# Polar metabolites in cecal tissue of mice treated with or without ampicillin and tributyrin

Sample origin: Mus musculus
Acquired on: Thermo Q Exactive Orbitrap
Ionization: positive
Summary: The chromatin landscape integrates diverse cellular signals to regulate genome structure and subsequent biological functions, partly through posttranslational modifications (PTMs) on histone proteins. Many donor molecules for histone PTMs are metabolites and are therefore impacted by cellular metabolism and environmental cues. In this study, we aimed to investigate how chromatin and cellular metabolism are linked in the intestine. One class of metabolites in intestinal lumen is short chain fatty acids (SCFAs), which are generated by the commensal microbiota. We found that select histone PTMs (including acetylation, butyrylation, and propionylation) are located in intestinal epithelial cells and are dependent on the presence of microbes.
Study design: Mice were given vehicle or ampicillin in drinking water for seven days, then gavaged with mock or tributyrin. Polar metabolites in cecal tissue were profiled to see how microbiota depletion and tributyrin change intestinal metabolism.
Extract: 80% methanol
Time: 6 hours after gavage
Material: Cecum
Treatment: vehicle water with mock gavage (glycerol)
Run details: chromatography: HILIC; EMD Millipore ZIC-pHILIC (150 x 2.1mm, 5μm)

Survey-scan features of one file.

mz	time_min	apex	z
174.022	6.07	1.9e5	-
178.029	6.07	5.5e4	-
216.134	6.07	4.9e4	-
120.065	6.07	4.8e4	-
338.342	6.10	1.8e5	-
261.121	6.10	6.4e4	-
74.060	6.13	1.8e5	-
314.181	6.13	1.0e5	-
58.065	6.13	7.4e4	-
166.063	6.13	5.3e4	-
249.090	6.13	5.2e4	-
162.076	6.13	4.8e4	-
251.103	6.13	4.0e4	-
245.113	6.13	3.7e4	-
481.400	6.14	3.4e5	1
132.102	6.16	4.0e5	-
158.098	6.16	1.6e5	-
72.979	6.16	1.5e5	-
278.223	6.16	8.3e4	-
313.176	6.16	5.7e4	-
253.118	6.16	5.1e4	-
144.138	6.16	5.0e4	-
228.090	6.16	4.2e4	-
215.139	6.16	3.6e4	-
151.110	6.20	1.8e5	-
72.979	6.20	1.1e5	-
300.121	6.20	8.1e4	-
176.109	6.20	7.3e4	-
193.123	6.20	6.4e4	-
193.134	6.20	4.7e4	-
171.138	6.20	4.7e4	-
280.263	6.20	4.3e4	-
310.147	6.20	3.7e4	-
118.122	6.23	1.7e5	-
252.109	6.23	8.7e4	-
228.123	6.23	5.0e4	-
176.128	6.23	4.8e4	-
230.248	6.23	4.8e4	-
214.180	6.23	4.4e4	-
131.118	6.23	3.9e4	-
